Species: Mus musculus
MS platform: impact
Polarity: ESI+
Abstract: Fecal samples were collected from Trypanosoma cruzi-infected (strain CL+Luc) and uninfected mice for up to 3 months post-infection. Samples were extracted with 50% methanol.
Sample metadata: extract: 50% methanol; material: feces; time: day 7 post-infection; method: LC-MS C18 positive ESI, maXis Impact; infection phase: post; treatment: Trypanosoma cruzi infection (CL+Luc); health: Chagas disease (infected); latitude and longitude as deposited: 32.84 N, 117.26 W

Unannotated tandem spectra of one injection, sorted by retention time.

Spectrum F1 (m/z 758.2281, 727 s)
99.086 63
117.094 90
175.137 96
186.128 56
233.179 61
375.240 65
380.251 66
402.263 61
409.270 80
431.285 78
433.277 71
438.290 86
447.296 100
460.305 98
467.312 75
489.324 97
491.319 56
496.332 82
496.834 59
505.332 76
518.347 95
525.356 77
547.366 61
607.404 57
621.417 71
679.459 69
723.488 86
737.505 91

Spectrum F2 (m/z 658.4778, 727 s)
99.086 59
133.091 48
157.128 44
175.136 72
226.956 87
347.206 52
391.233 42
395.255 76
424.277 44
438.293 76
439.283 41
447.293 48
475.310 72
496.335 51
505.339 44
511.333 52
511.839 42
525.351 49
533.344 44
540.364 60
562.371 50
562.869 41
583.397 62
591.397 50
655.943 41
656.190 100
656.440 97
656.695 49

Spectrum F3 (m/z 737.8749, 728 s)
87.049 28
99.086 26
108.090 21
115.079 24
117.096 100
157.108 22
157.126 39
175.138 46
233.179 41
371.241 21
380.248 32
389.253 61
409.269 45
438.293 66
438.794 21
447.295 76
467.311 64
467.812 26
496.332 68
505.337 64
525.356 38
525.857 25
554.377 28
554.876 21
563.377 59
583.396 27
621.422 65
679.462 58

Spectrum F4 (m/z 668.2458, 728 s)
117.096 20
175.138 18
226.956 32
388.245 13
395.252 15
402.260 13
417.264 14
438.293 17
446.285 15
453.298 12
460.304 14
467.308 19
468.811 13
482.308 12
496.328 19
504.327 14
505.335 19
525.356 13
540.360 15
554.374 16
569.376 13
583.393 15
648.435 13
648.683 15
665.955 64
666.205 100
666.457 63
666.705 45

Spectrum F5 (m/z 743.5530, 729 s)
117.096 60
157.126 32
175.137 59
186.129 49
233.179 40
351.228 32
380.249 58
389.254 71
409.271 71
438.291 100
438.793 49
447.296 83
467.312 91
467.815 31
496.334 93
496.835 43
505.338 77
525.352 61
525.855 44
554.374 52
554.875 31
563.380 67
621.422 84
679.463 73
737.505 76
738.508 36
740.252 31
740.504 34

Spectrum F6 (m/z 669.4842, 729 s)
87.050 21
117.097 42
133.090 21
175.137 24
226.956 44
395.255 22
409.272 22
431.287 24
432.273 22
438.292 24
446.288 24
453.296 21
467.311 30
468.308 21
482.314 24
496.329 23
505.330 24
548.362 23
555.370 20
621.411 32
649.435 20
665.962 58
666.209 100
666.460 88
666.709 60
666.958 63
667.201 24
667.443 21

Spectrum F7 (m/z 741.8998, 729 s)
117.096 48
175.138 45
186.128 30
233.179 33
351.230 32
380.249 52
389.255 60
409.270 76
409.773 30
438.291 99
438.792 42
447.296 68
467.312 100
467.815 45
496.335 74
496.835 54
505.337 60
525.356 75
525.856 47
554.375 56
563.379 54
583.395 33
621.421 56
679.462 72
680.467 27
737.506 77
738.511 30
740.249 29

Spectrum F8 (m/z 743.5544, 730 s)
117.096 71
157.109 34
157.126 33
175.137 53
186.128 36
233.178 39
380.249 52
389.254 57
409.270 79
409.773 31
438.291 100
438.792 50
447.296 76
467.312 100
467.816 48
496.333 84
496.836 40
505.336 72
525.355 77
525.857 48
554.376 56
554.876 31
563.378 62
583.398 30
621.420 74
679.462 83
680.466 34
737.505 84

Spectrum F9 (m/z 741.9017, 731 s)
117.096 52
175.137 48
186.128 32
233.178 31
351.228 30
380.250 58
389.254 64
409.271 80
409.773 37
438.291 100
438.793 44
447.295 80
467.313 98
467.812 47
496.335 86
496.834 45
505.334 63
525.353 79
525.858 39
554.376 55
554.876 26
563.378 58
583.397 38
612.415 28
621.418 57
679.463 55
737.505 79
738.511 29

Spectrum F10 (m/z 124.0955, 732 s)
79.060 15
83.066 80
84.068 14
95.066 8
106.072 16
107.077 34
120.085 15
121.091 29
122.101 100

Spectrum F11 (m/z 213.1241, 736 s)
132.074 35
173.098 100
198.092 22

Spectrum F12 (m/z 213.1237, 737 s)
132.071 37
147.090 32
173.099 100
